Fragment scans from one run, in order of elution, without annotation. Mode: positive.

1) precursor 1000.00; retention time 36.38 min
#Product m/z | norm. int.
368.3882 | 16
278.2835 | 25
265.2711 | 14
264.2680 | 100
262.2523 | 38
250.2522 | 37
71.0855 | 17
69.0699 | 15
58.0654 | 45
57.0701 | 18

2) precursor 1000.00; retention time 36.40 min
#Product m/z | norm. int.
371.1004 | 15
368.3878 | 20
278.2834 | 29
265.2711 | 14
264.2679 | 100
262.2522 | 40
250.2523 | 36
95.0853 | 14
58.0654 | 41
57.0701 | 18

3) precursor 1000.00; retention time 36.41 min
#Product m/z | norm. int.
368.3879 | 13
278.2835 | 26
265.2711 | 14
264.2679 | 100
262.2523 | 43
250.2523 | 35
113.1070 | 14
71.0855 | 12
58.0654 | 75
57.0701 | 12

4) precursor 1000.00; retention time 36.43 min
#Product m/z | norm. int.
371.1006 | 14
368.3877 | 19
313.2729 | 12
278.2835 | 29
265.2712 | 14
264.2679 | 100
262.2523 | 40
250.2523 | 35
58.0654 | 38
57.0701 | 12

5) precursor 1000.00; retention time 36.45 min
#Product m/z | norm. int.
371.1004 | 15
368.3880 | 21
313.2729 | 14
278.2835 | 29
265.2711 | 17
264.2680 | 100
262.2523 | 42
250.2524 | 37
58.0654 | 42
57.0701 | 15

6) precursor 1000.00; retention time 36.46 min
#Product m/z | norm. int.
368.3880 | 20
278.2836 | 29
265.2712 | 15
264.2681 | 100
262.2524 | 40
250.2524 | 35
95.0854 | 13
71.0855 | 14
58.0654 | 41
57.0701 | 14

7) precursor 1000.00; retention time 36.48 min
#Product m/z | norm. int.
368.3881 | 15
278.2835 | 25
264.2680 | 100
262.2523 | 36
250.2523 | 32
113.1070 | 14
83.0854 | 14
71.0855 | 15
58.0654 | 46
57.0701 | 16

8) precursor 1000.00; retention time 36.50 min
#Product m/z | norm. int.
371.1005 | 16
368.3879 | 22
313.2729 | 14
278.2836 | 26
265.2711 | 14
264.2680 | 100
262.2523 | 41
250.2523 | 37
58.0654 | 42
57.0701 | 17

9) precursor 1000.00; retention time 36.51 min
#Product m/z | norm. int.
371.1004 | 15
368.3878 | 21
278.2835 | 28
265.2711 | 15
264.2679 | 100
262.2523 | 42
250.2523 | 36
95.0853 | 16
58.0654 | 45
57.0701 | 16

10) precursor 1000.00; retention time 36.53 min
#Product m/z | norm. int.
371.1004 | 14
368.3879 | 19
278.2836 | 27
265.2712 | 15
264.2680 | 100
262.2523 | 41
250.2524 | 38
71.0855 | 14
58.0654 | 38
57.0701 | 14

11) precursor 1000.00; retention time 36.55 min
#Product m/z | norm. int.
371.1004 | 16
368.3879 | 22
313.2729 | 14
278.2836 | 28
265.2711 | 15
264.2680 | 100
262.2523 | 40
250.2522 | 33
58.0654 | 36
57.0701 | 14

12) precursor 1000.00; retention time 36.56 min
#Product m/z | norm. int.
371.1004 | 17
368.3878 | 17
282.2784 | 11
278.2835 | 28
265.2711 | 13
264.2679 | 100
262.2523 | 39
250.2522 | 37
113.1070 | 13
58.0654 | 58

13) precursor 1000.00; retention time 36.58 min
#Product m/z | norm. int.
371.1005 | 16
368.3878 | 19
313.2729 | 13
278.2835 | 28
265.2711 | 15
264.2680 | 100
262.2523 | 41
250.2523 | 35
58.0654 | 39
57.0701 | 13

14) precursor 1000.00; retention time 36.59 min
#Product m/z | norm. int.
371.1005 | 18
368.3878 | 20
278.2835 | 29
265.2711 | 16
264.2680 | 100
262.2523 | 39
250.2523 | 37
71.0855 | 13
58.0654 | 44
57.0701 | 15

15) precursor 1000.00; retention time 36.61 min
#Product m/z | norm. int.
371.1005 | 16
368.3879 | 21
278.2835 | 27
265.2712 | 15
264.2679 | 100
262.2523 | 40
250.2523 | 39
71.0855 | 15
58.0654 | 41
57.0701 | 17

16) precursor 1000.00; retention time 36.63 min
#Product m/z | norm. int.
371.1005 | 15
368.3878 | 18
313.2729 | 15
278.2836 | 27
264.2680 | 100
262.2523 | 40
250.2524 | 35
71.0855 | 14
58.0654 | 41
57.0701 | 14

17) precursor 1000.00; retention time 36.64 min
#Product m/z | norm. int.
371.1004 | 18
368.3878 | 20
313.2728 | 14
278.2835 | 27
265.2710 | 13
264.2679 | 100
262.2523 | 40
250.2523 | 37
58.0654 | 39
57.0701 | 14

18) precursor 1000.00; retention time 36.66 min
#Product m/z | norm. int.
371.1006 | 17
368.3878 | 18
278.2836 | 27
265.2711 | 13
264.2680 | 100
262.2523 | 42
250.2524 | 36
71.0855 | 13
58.0654 | 36
57.0701 | 15

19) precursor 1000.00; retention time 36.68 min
#Product m/z | norm. int.
371.1005 | 18
368.3878 | 19
313.2730 | 14
278.2836 | 28
265.2712 | 14
264.2681 | 100
262.2523 | 42
250.2523 | 37
58.0654 | 40
57.0701 | 14

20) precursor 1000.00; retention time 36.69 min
#Product m/z | norm. int.
371.1007 | 16
368.3881 | 17
278.2835 | 28
265.2712 | 14
264.2680 | 100
262.2523 | 38
250.2524 | 34
71.0855 | 15
58.0654 | 40
57.0701 | 14

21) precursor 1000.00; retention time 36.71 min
#Product m/z | norm. int.
371.1003 | 21
368.3878 | 17
278.2835 | 30
265.2711 | 16
264.2679 | 100
262.2523 | 42
250.2523 | 37
113.1071 | 13
58.0654 | 62
57.0701 | 10

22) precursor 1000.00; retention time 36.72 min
#Product m/z | norm. int.
371.1005 | 23
368.3878 | 21
313.2729 | 15
278.2836 | 26
265.2711 | 14
264.2680 | 100
262.2523 | 40
250.2523 | 36
58.0654 | 39
57.0701 | 13

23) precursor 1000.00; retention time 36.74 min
#Product m/z | norm. int.
371.1006 | 23
368.3880 | 21
313.2730 | 13
278.2836 | 27
265.2713 | 14
264.2680 | 100
262.2523 | 41
250.2523 | 34
58.0654 | 43
57.0701 | 15

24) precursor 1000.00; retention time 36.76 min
#Product m/z | norm. int.
371.1005 | 21
368.3880 | 19
278.2836 | 25
264.2680 | 100
262.2523 | 38
250.2523 | 33
95.0853 | 14
71.0855 | 15
58.0654 | 41
57.0701 | 15

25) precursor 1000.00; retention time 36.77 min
#Product m/z | norm. int.
371.1004 | 20
368.3877 | 21
313.2728 | 13
278.2835 | 28
265.2712 | 14
264.2680 | 100
262.2523 | 39
250.2523 | 35
58.0654 | 34
57.0701 | 15

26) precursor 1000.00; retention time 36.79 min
#Product m/z | norm. int.
371.1004 | 27
368.3879 | 22
313.2731 | 13
278.2836 | 28
264.2680 | 100
262.2523 | 40
250.2523 | 34
71.0855 | 13
58.0654 | 39
57.0701 | 16

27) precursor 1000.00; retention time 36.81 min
#Product m/z | norm. int.
371.1004 | 25
368.3880 | 20
313.2728 | 16
278.2835 | 28
265.2710 | 15
264.2680 | 100
262.2523 | 40
250.2523 | 37
58.0654 | 38
57.0701 | 15

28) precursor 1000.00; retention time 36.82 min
#Product m/z | norm. int.
371.1004 | 28
368.3879 | 25
313.2728 | 16
278.2835 | 28
265.2711 | 15
264.2680 | 100
262.2523 | 41
250.2523 | 39
58.0654 | 42
57.0701 | 15

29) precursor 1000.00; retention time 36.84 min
#Product m/z | norm. int.
371.1006 | 26
368.3878 | 17
278.2835 | 30
265.2710 | 14
264.2680 | 100
262.2523 | 42
250.2524 | 36
113.1071 | 13
58.0654 | 49
57.0701 | 12

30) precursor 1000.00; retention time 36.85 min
#Product m/z | norm. int.
371.1004 | 24
368.3879 | 20
313.2728 | 11
278.2835 | 28
265.2712 | 15
264.2680 | 100
262.2523 | 41
250.2523 | 39
58.0654 | 49
57.0701 | 11

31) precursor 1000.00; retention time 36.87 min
#Product m/z | norm. int.
371.1006 | 23
368.3880 | 19
278.2836 | 28
265.2711 | 16
264.2680 | 100
262.2523 | 39
250.2524 | 38
81.0698 | 13
58.0654 | 44
57.0701 | 13

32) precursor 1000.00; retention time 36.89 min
#Product m/z | norm. int.
371.1005 | 26
368.3879 | 21
313.2730 | 15
278.2835 | 26
264.2681 | 100
262.2523 | 41
250.2524 | 35
71.0855 | 14
58.0654 | 43
57.0701 | 16

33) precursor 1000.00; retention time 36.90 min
#Product m/z | norm. int.
371.1005 | 26
368.3877 | 24
313.2728 | 15
278.2834 | 28
265.2710 | 15
264.2680 | 100
262.2523 | 43
250.2523 | 35
58.0654 | 39
57.0701 | 14

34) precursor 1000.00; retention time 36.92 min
#Product m/z | norm. int.
371.1003 | 23
368.3878 | 21
313.2729 | 16
278.2835 | 29
265.2711 | 14
264.2680 | 100
262.2523 | 41
250.2523 | 34
58.0654 | 40
57.0701 | 14

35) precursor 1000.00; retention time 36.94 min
#Product m/z | norm. int.
371.1006 | 18
368.3878 | 17
313.2730 | 12
278.2836 | 25
265.2710 | 13
264.2680 | 100
262.2523 | 38
250.2523 | 32
58.0654 | 40
57.0701 | 14

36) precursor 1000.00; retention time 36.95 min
#Product m/z | norm. int.
371.1004 | 20
368.3879 | 21
313.2729 | 15
278.2834 | 29
265.2711 | 16
264.2679 | 100
262.2522 | 38
250.2522 | 35
71.0855 | 12
58.0654 | 40

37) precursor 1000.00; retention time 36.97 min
#Product m/z | norm. int.
371.1003 | 20
368.3878 | 23
313.2728 | 14
278.2835 | 28
265.2711 | 14
264.2680 | 100
262.2523 | 39
250.2523 | 35
58.0654 | 36
57.0701 | 12

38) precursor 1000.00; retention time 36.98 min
#Product m/z | norm. int.
371.1006 | 15
368.3881 | 18
278.2834 | 26
265.2711 | 14
264.2680 | 100
262.2523 | 37
250.2522 | 35
71.0855 | 15
58.0654 | 45
57.0701 | 14

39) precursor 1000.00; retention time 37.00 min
#Product m/z | norm. int.
371.1003 | 15
368.3878 | 21
313.2728 | 14
278.2834 | 29
265.2710 | 14
264.2679 | 100
262.2522 | 42
250.2522 | 35
113.1070 | 14
58.0654 | 40

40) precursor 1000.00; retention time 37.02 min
#Product m/z | norm. int.
368.3879 | 17
313.2729 | 16
278.2835 | 24
265.2711 | 14
264.2680 | 100
262.2523 | 38
250.2523 | 37
113.1071 | 13
58.0654 | 50
57.0701 | 14

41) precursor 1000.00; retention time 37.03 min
#Product m/z | norm. int.
368.3879 | 19
313.2730 | 13
278.2835 | 26
265.2711 | 14
264.2679 | 100
262.2523 | 38
250.2523 | 35
71.0855 | 13
58.0654 | 41
57.0701 | 13

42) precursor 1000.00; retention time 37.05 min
#Product m/z | norm. int.
368.3879 | 18
313.2729 | 16
278.2835 | 27
265.2712 | 14
264.2680 | 100
262.2523 | 38
250.2522 | 32
71.0855 | 12
58.0654 | 40
57.0701 | 14

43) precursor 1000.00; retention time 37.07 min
#Product m/z | norm. int.
368.3877 | 17
313.2729 | 14
278.2835 | 28
265.2711 | 14
264.2680 | 100
262.2523 | 41
250.2523 | 34
113.1070 | 11
58.0654 | 37
57.0701 | 11

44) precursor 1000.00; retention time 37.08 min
#Product m/z | norm. int.
368.3880 | 16
313.2730 | 14
278.2836 | 26
265.2711 | 14
264.2680 | 100
262.2523 | 39
250.2524 | 38
113.1071 | 13
58.0654 | 44
57.0701 | 13

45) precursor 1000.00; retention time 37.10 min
#Product m/z | norm. int.
368.3878 | 18
313.2729 | 14
282.2783 | 11
278.2835 | 30
265.2711 | 17
264.2680 | 100
262.2524 | 41
250.2524 | 37
58.0654 | 38
57.0701 | 12

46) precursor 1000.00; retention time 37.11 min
#Product m/z | norm. int.
368.3878 | 19
313.2729 | 13
278.2835 | 29
265.2711 | 16
264.2680 | 100
262.2523 | 38
250.2523 | 36
71.0855 | 12
58.0654 | 41
57.0701 | 12

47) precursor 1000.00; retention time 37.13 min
#Product m/z | norm. int.
368.3878 | 18
313.2728 | 16
278.2835 | 31
265.2712 | 17
264.2679 | 100
262.2523 | 40
250.2523 | 36
71.0855 | 13
58.0654 | 41
57.0701 | 13

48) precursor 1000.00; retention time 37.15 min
#Product m/z | norm. int.
368.3878 | 22
313.2728 | 15
278.2835 | 31
265.2711 | 14
264.2679 | 100
262.2522 | 38
250.2523 | 36
71.0855 | 11
58.0654 | 37
57.0701 | 12

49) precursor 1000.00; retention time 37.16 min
#Product m/z | norm. int.
368.3881 | 16
313.2730 | 14
278.2836 | 25
265.2712 | 15
264.2681 | 100
262.2523 | 38
250.2523 | 36
71.0855 | 11
58.0654 | 44
57.0701 | 12

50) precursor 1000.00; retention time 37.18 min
#Product m/z | norm. int.
368.3879 | 15
313.2730 | 15
278.2836 | 29
265.2712 | 14
264.2680 | 100
262.2523 | 39
250.2523 | 36
95.0854 | 12
58.0654 | 42
57.0701 | 14

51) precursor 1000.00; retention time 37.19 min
#Product m/z | norm. int.
368.3880 | 13
278.2835 | 27
265.2712 | 14
264.2680 | 100
262.2523 | 35
250.2524 | 32
113.1070 | 13
81.0697 | 13
58.0654 | 47
57.0701 | 13

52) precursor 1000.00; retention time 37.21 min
#Product m/z | norm. int.
368.3882 | 17
313.2730 | 15
282.2784 | 12
278.2835 | 29
265.2711 | 15
264.2680 | 100
262.2523 | 39
250.2523 | 37
71.0855 | 10
58.0654 | 41

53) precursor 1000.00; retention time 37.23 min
#Product m/z | norm. int.
368.3879 | 17
313.2729 | 15
278.2835 | 29
265.2711 | 16
264.2680 | 100
262.2523 | 38
250.2523 | 37
113.1070 | 11
58.0654 | 43
57.0701 | 12

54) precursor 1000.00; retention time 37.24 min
#Product m/z | norm. int.
368.3879 | 18
313.2729 | 14
282.2784 | 12
278.2835 | 31
265.2711 | 16
264.2680 | 100
262.2523 | 40
250.2523 | 37
58.0654 | 44
57.0701 | 11

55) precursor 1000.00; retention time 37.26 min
#Product m/z | norm. int.
368.3877 | 17
313.2730 | 16
282.2783 | 11
278.2836 | 28
265.2710 | 14
264.2680 | 100
262.2523 | 38
250.2523 | 36
113.1070 | 13
58.0654 | 44

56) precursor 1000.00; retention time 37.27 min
#Product m/z | norm. int.
368.3878 | 16
313.2728 | 13
282.2784 | 12
278.2836 | 31
265.2711 | 17
264.2680 | 100
262.2523 | 40
250.2524 | 37
81.0697 | 10
58.0654 | 44

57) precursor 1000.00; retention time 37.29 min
#Product m/z | norm. int.
368.3879 | 15
313.2729 | 15
282.2784 | 12
278.2836 | 32
265.2711 | 15
264.2680 | 100
262.2524 | 40
250.2524 | 34
113.1071 | 10
58.0654 | 42

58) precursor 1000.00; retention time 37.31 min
#Product m/z | norm. int.
368.3879 | 15
313.2728 | 14
282.2784 | 11
278.2835 | 31
265.2712 | 17
264.2680 | 100
262.2523 | 38
250.2523 | 35
71.0855 | 10
58.0654 | 48

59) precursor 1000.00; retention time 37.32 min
#Product m/z | norm. int.
368.3877 | 13
313.2728 | 12
282.2783 | 11
278.2834 | 32
265.2711 | 15
264.2679 | 100
262.2523 | 40
250.2522 | 39
58.0654 | 42
57.0701 | 10

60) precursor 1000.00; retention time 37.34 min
#Product m/z | norm. int.
368.3879 | 14
313.2728 | 13
282.2783 | 13
278.2835 | 32
265.2711 | 16
264.2679 | 100
262.2523 | 38
250.2523 | 36
113.1070 | 10
58.0654 | 48

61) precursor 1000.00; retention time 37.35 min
#Product m/z | norm. int.
368.3878 | 13
313.2729 | 14
282.2782 | 11
278.2835 | 28
265.2711 | 15
264.2679 | 100
262.2523 | 38
250.2523 | 36
58.0654 | 44
57.0701 | 10

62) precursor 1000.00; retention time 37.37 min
#Product m/z | norm. int.
368.3879 | 10
313.2728 | 12
282.2784 | 10
278.2836 | 31
265.2712 | 15
264.2681 | 100
262.2523 | 38
250.2524 | 36
113.1071 | 10
58.0654 | 48

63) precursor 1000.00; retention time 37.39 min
#Product m/z | norm. int.
313.2729 | 13
282.2784 | 11
278.2836 | 33
265.2712 | 16
264.2680 | 100
262.2524 | 40
250.2524 | 38
71.0855 | 11
58.0654 | 51
57.0701 | 11

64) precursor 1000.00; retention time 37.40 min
#Product m/z | norm. int.
313.2731 | 11
282.2786 | 10
278.2836 | 29
265.2713 | 13
264.2680 | 100
262.2524 | 34
250.2524 | 35
113.1071 | 10
58.0654 | 52
57.0701 | 10

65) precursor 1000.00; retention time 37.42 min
#Product m/z | norm. int.
313.2730 | 10
282.2782 | 10
278.2835 | 30
265.2711 | 14
264.2680 | 100
262.2523 | 36
250.2523 | 35
113.1070 | 13
74.0963 | 9
58.0654 | 89

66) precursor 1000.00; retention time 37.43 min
#Product m/z | norm. int.
313.2728 | 8
282.2784 | 12
278.2836 | 31
265.2712 | 16
264.2680 | 100
262.2523 | 37
250.2523 | 36
113.1070 | 11
62.9292 | 9
58.0654 | 81

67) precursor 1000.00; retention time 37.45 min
#Product m/z | norm. int.
313.2730 | 10
282.2783 | 11
278.2834 | 30
265.2711 | 15
264.2680 | 100
262.2523 | 36
250.2523 | 35
113.1070 | 11
62.9292 | 11
58.0654 | 86

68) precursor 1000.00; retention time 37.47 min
#Product m/z | norm. int.
313.2728 | 11
282.2782 | 12
278.2835 | 32
265.2710 | 13
264.2679 | 100
262.2523 | 35
250.2522 | 37
113.1070 | 12
62.9292 | 10
58.0654 | 86

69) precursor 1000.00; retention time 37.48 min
#Product m/z | norm. int.
282.2782 | 13
278.2835 | 32
265.2711 | 17
264.2679 | 100
262.2523 | 38
250.2522 | 36
113.1070 | 13
74.0964 | 11
62.9292 | 12
58.0654 | 100

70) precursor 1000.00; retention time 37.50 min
#Product m/z | norm. int.
282.2781 | 10
278.2834 | 26
265.2710 | 14
264.2679 | 86
262.2522 | 33
250.2523 | 32
113.1070 | 12
74.0964 | 13
62.9292 | 13
58.0653 | 100

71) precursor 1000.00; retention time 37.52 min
#Product m/z | norm. int.
282.2783 | 8
278.2835 | 19
265.2711 | 9
264.2680 | 63
262.2523 | 23
250.2522 | 20
113.1071 | 11
74.0964 | 12
62.9292 | 13
58.0654 | 100

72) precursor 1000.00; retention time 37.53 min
#Product m/z | norm. int.
278.2835 | 9
264.2680 | 35
262.2523 | 12
250.2523 | 12
113.1070 | 10
74.0964 | 11
70.0651 | 6
62.9292 | 12
59.0731 | 7
58.0654 | 100

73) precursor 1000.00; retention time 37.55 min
#Product m/z | norm. int.
264.2686 | 27
262.2530 | 10
250.2529 | 10
113.1074 | 10
90.9767 | 9
74.0966 | 11
64.9275 | 7
62.9294 | 16
59.0733 | 7
58.0655 | 100

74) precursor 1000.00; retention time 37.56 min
#Product m/z | norm. int.
278.2838 | 8
264.2682 | 26
262.2526 | 10
250.2524 | 9
113.1072 | 10
90.9766 | 15
74.0965 | 10
64.9274 | 9
62.9293 | 24
58.0654 | 100

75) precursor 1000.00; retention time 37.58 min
#Product m/z | norm. int.
264.2683 | 21
262.2527 | 7
250.2526 | 7
121.9660 | 7
113.1072 | 7
90.9766 | 9
84.9597 | 24
64.9275 | 15
62.9293 | 37
58.0655 | 100

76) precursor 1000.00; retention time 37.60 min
#Product m/z | norm. int.
264.2686 | 34
262.2529 | 12
250.2528 | 13
121.9661 | 13
113.9637 | 12
113.1074 | 12
84.9598 | 79
64.9275 | 29
62.9294 | 66
58.0655 | 100

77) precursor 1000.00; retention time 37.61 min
#Product m/z | norm. int.
264.2684 | 25
113.9637 | 18
88.0042 | 14
87.0040 | 11
84.9597 | 100
72.9372 | 11
64.9275 | 26
62.9293 | 55
58.0655 | 61
56.9651 | 16

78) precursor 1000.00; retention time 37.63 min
#Product m/z | norm. int.
264.2681 | 16
113.9635 | 23
88.0041 | 17
87.0039 | 17
84.9596 | 100
72.9371 | 12
64.9274 | 19
62.9292 | 42
58.0654 | 32
56.9651 | 24

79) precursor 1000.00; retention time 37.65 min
#Product m/z | norm. int.
113.9634 | 30
90.9474 | 10
88.0040 | 18
87.0038 | 25
84.9595 | 100
72.9370 | 16
64.9273 | 14
62.9292 | 34
58.0653 | 18
56.9650 | 27

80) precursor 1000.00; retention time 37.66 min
#Product m/z | norm. int.
113.9636 | 51
90.9476 | 17
88.0041 | 28
87.0040 | 39
84.9596 | 100
77.9987 | 15
72.9371 | 25
64.9274 | 15
62.9292 | 35
56.9651 | 39

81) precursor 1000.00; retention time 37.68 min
#Product m/z | norm. int.
115.9638 | 22
113.9635 | 85
90.9476 | 31
88.0041 | 38
87.0039 | 69
84.9596 | 100
77.9987 | 25
72.9371 | 40
62.9292 | 37
56.9650 | 46

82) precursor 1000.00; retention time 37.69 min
#Product m/z | norm. int.
131.9738 | 22
113.9635 | 100
90.9476 | 31
88.0041 | 37
87.0039 | 90
84.9596 | 75
77.9986 | 29
72.9371 | 41
62.9292 | 29
56.9650 | 38

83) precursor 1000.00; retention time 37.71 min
#Product m/z | norm. int.
131.9739 | 20
113.9635 | 100
90.9475 | 32
88.0041 | 34
87.0039 | 88
84.9596 | 58
77.9987 | 29
72.9371 | 41
62.9292 | 21
56.9650 | 31

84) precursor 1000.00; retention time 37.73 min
#Product m/z | norm. int.
131.9739 | 22
113.9635 | 100
90.9476 | 30
88.0041 | 24
87.0039 | 87
84.9596 | 41
77.9987 | 30
72.9371 | 40
62.9292 | 22
56.9650 | 23

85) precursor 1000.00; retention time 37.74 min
#Product m/z | norm. int.
131.9743 | 22
113.9639 | 100
90.9479 | 34
88.0043 | 21
87.0042 | 81
84.9599 | 30
84.0809 | 24
77.9989 | 32
72.9374 | 43
56.9652 | 18

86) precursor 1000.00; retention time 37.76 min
#Product m/z | norm. int.
131.9739 | 23
113.9635 | 100
113.1071 | 20
90.9476 | 33
88.0041 | 22
87.0039 | 88
84.9596 | 33
84.0807 | 25
77.9987 | 28
72.9372 | 47

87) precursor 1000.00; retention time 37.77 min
#Product m/z | norm. int.
131.9740 | 24
113.9636 | 100
90.9476 | 38
88.0041 | 20
87.0040 | 91
84.9596 | 28
84.0807 | 21
77.9987 | 32
72.9372 | 45
62.9292 | 18

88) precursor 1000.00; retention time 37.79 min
#Product m/z | norm. int.
131.9741 | 24
113.9637 | 100
113.1073 | 35
90.9478 | 41
87.0041 | 88
84.9597 | 31
84.0808 | 30
77.9988 | 27
72.9373 | 46
70.0653 | 23

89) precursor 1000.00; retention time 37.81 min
#Product m/z | norm. int.
131.9740 | 23
113.9636 | 100
90.9477 | 39
88.0041 | 20
87.0040 | 82
84.9597 | 29
84.0807 | 26
77.9987 | 31
72.9372 | 49
62.9293 | 19

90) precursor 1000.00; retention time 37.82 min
#Product m/z | norm. int.
131.9739 | 24
113.9635 | 100
97.0075 | 21
90.9476 | 37
87.0039 | 81
84.9596 | 27
84.0807 | 25
77.9987 | 28
72.9372 | 49
62.9292 | 19

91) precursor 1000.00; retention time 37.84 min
#Product m/z | norm. int.
131.9739 | 22
113.9635 | 100
97.0075 | 19
90.9476 | 37
87.0039 | 86
84.9596 | 26
84.0807 | 30
77.9986 | 27
72.9372 | 49
62.9292 | 22

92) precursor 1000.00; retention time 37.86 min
#Product m/z | norm. int.
131.9740 | 21
113.9636 | 100
97.0075 | 22
90.9476 | 36
87.0040 | 85
84.9596 | 25
84.0807 | 26
77.9987 | 28
72.9372 | 52
62.9292 | 23

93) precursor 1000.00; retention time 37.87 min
#Product m/z | norm. int.
131.9743 | 23
113.9638 | 100
113.1074 | 25
90.9478 | 35
87.0041 | 71
84.9598 | 31
84.0809 | 33
77.9989 | 30
72.9374 | 48
62.9294 | 33

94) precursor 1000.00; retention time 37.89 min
#Product m/z | norm. int.
131.9740 | 22
113.9636 | 100
97.0075 | 21
90.9476 | 34
87.0040 | 82
84.9596 | 25
84.0807 | 33
77.9987 | 28
72.9372 | 47
62.9292 | 29

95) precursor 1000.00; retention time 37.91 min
#Product m/z | norm. int.
131.9740 | 22
113.9636 | 100
97.0076 | 24
90.9477 | 40
87.0040 | 73
84.9597 | 24
84.0808 | 32
77.9987 | 28
72.9372 | 50
62.9293 | 31

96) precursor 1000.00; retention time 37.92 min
#Product m/z | norm. int.
131.9742 | 26
113.9637 | 100
97.0076 | 24
90.9477 | 39
87.0041 | 85
84.9597 | 26
84.0808 | 32
77.9988 | 27
72.9373 | 51
62.9293 | 36

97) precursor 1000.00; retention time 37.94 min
#Product m/z | norm. int.
131.9740 | 24
113.9636 | 100
97.0075 | 24
90.9476 | 42
87.0040 | 79
84.9596 | 25
84.0807 | 34
77.9987 | 29
72.9372 | 52
62.9293 | 37

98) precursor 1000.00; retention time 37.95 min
#Product m/z | norm. int.
113.9638 | 100
106.9920 | 24
97.0077 | 23
90.9478 | 40
87.0042 | 80
84.9598 | 25
84.0809 | 33
77.9989 | 24
72.9374 | 52
62.9294 | 37

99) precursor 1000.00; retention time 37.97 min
#Product m/z | norm. int.
113.9639 | 100
113.1074 | 26
90.9478 | 42
87.0042 | 77
84.9598 | 28
84.0809 | 38
77.9989 | 28
72.9374 | 57
70.0654 | 25
62.9294 | 44

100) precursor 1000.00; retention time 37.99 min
#Product m/z | norm. int.
113.9638 | 100
113.1073 | 23
97.0077 | 24
90.9478 | 42
87.0041 | 72
84.9598 | 25
84.0809 | 34
77.9988 | 30
72.9373 | 54
62.9294 | 41

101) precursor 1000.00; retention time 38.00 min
#Product m/z | norm. int.
131.9742 | 23
113.9637 | 100
97.0077 | 26
90.9477 | 45
87.0041 | 75
84.9597 | 24
84.0808 | 31
77.9988 | 30
72.9373 | 56
62.9293 | 39

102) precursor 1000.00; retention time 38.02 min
#Product m/z | norm. int.
113.9638 | 100
113.1074 | 39
90.9478 | 43
87.0042 | 69
84.9598 | 30
84.0809 | 37
77.9989 | 28
72.9374 | 52
70.0654 | 27
62.9294 | 55

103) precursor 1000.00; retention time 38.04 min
#Product m/z | norm. int.
131.9740 | 24
113.9636 | 100
113.1072 | 30
90.9477 | 38
87.0040 | 72
84.0808 | 46
77.9987 | 26
72.9372 | 55
70.0653 | 28
62.9293 | 42

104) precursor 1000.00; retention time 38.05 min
#Product m/z | norm. int.
113.9638 | 100
113.1073 | 25
90.9478 | 42
87.0041 | 69
84.9598 | 25
84.0809 | 40
77.9988 | 28
72.9373 | 53
70.0653 | 26
62.9294 | 44

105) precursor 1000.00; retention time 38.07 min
#Product m/z | norm. int.
113.9639 | 100
113.1074 | 31
90.9478 | 42
87.0042 | 75
84.9598 | 26
84.0809 | 39
77.9989 | 24
72.9374 | 53
70.0654 | 27
62.9294 | 50

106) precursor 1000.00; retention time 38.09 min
#Product m/z | norm. int.
131.9739 | 25
113.9636 | 100
113.1072 | 25
90.9476 | 44
87.0040 | 74
84.9596 | 27
84.0807 | 37
72.9372 | 58
70.0652 | 25
62.9293 | 42

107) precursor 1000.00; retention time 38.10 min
#Product m/z | norm. int.
113.9636 | 100
113.1072 | 30
90.9477 | 52
87.0040 | 69
84.9596 | 28
84.0808 | 41
77.9987 | 27
72.9372 | 58
70.0652 | 26
62.9293 | 45

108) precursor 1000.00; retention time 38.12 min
#Product m/z | norm. int.
113.9636 | 100
113.1072 | 27
97.0075 | 24
90.9476 | 47
87.0040 | 69
84.9596 | 26
84.0807 | 38
77.9987 | 27
72.9372 | 56
62.9293 | 42

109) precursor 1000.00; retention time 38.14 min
#Product m/z | norm. int.
113.9636 | 100
113.1071 | 28
90.9476 | 45
87.0040 | 77
84.9596 | 26
84.0807 | 42
77.9987 | 27
72.9372 | 58
70.0652 | 28
62.9292 | 42

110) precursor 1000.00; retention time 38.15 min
#Product m/z | norm. int.
113.9638 | 100
113.1074 | 27
97.0077 | 28
90.9478 | 49
87.0041 | 65
84.0809 | 38
77.9988 | 26
72.9373 | 54
70.0653 | 26
62.9294 | 41

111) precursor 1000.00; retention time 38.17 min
#Product m/z | norm. int.
113.9637 | 100
113.1073 | 43
90.9477 | 40
88.0757 | 28
87.0040 | 71
84.9597 | 29
84.0808 | 46
72.9373 | 56
70.0653 | 32
62.9293 | 47

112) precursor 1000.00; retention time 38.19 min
#Product m/z | norm. int.
113.9636 | 100
113.1072 | 38
90.9477 | 50
88.0756 | 26
87.0040 | 65
84.9596 | 29
84.0808 | 51
72.9372 | 60
70.0652 | 36
62.9293 | 41

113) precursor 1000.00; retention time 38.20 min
#Product m/z | norm. int.
113.9639 | 100
113.1075 | 31
97.0078 | 26
90.9478 | 48
87.0042 | 68
84.9598 | 29
84.0809 | 48
72.9374 | 64
70.0654 | 35
62.9294 | 41

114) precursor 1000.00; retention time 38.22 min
#Product m/z | norm. int.
113.9640 | 100
113.1075 | 35
90.9479 | 49
88.0759 | 25
87.0043 | 71
84.9599 | 25
84.0810 | 48
72.9374 | 62
70.0654 | 33
62.9294 | 42

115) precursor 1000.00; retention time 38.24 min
#Product m/z | norm. int.
113.9639 | 100
113.1075 | 32
97.0078 | 25
90.9479 | 47
87.0042 | 69
84.0809 | 44
77.9989 | 26
72.9374 | 61
70.0654 | 33
62.9294 | 34

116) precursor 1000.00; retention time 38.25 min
#Product m/z | norm. int.
113.9638 | 100
113.1074 | 50
90.9478 | 45
88.0758 | 27
87.0042 | 65
84.9598 | 28
84.0809 | 54
72.9374 | 61
70.0654 | 38
62.9294 | 37

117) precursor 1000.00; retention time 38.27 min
#Product m/z | norm. int.
113.9639 | 100
113.1075 | 36
90.9479 | 54
88.0758 | 28
87.0042 | 63
84.0809 | 53
77.9989 | 26
72.9374 | 62
70.0654 | 38
62.9294 | 38

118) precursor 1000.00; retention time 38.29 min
#Product m/z | norm. int.
113.9638 | 100
113.1074 | 32
90.9478 | 52
88.0758 | 26
87.0042 | 66
84.9598 | 27
84.0809 | 48
72.9374 | 66
70.0654 | 33
62.9294 | 35

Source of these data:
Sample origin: Actinokineospora sp. EG49
Instrument: Q Exactive
Strain: EG49
Method: Q Exactive
Title: Actinokineospora EG49 elicitation
MassIVE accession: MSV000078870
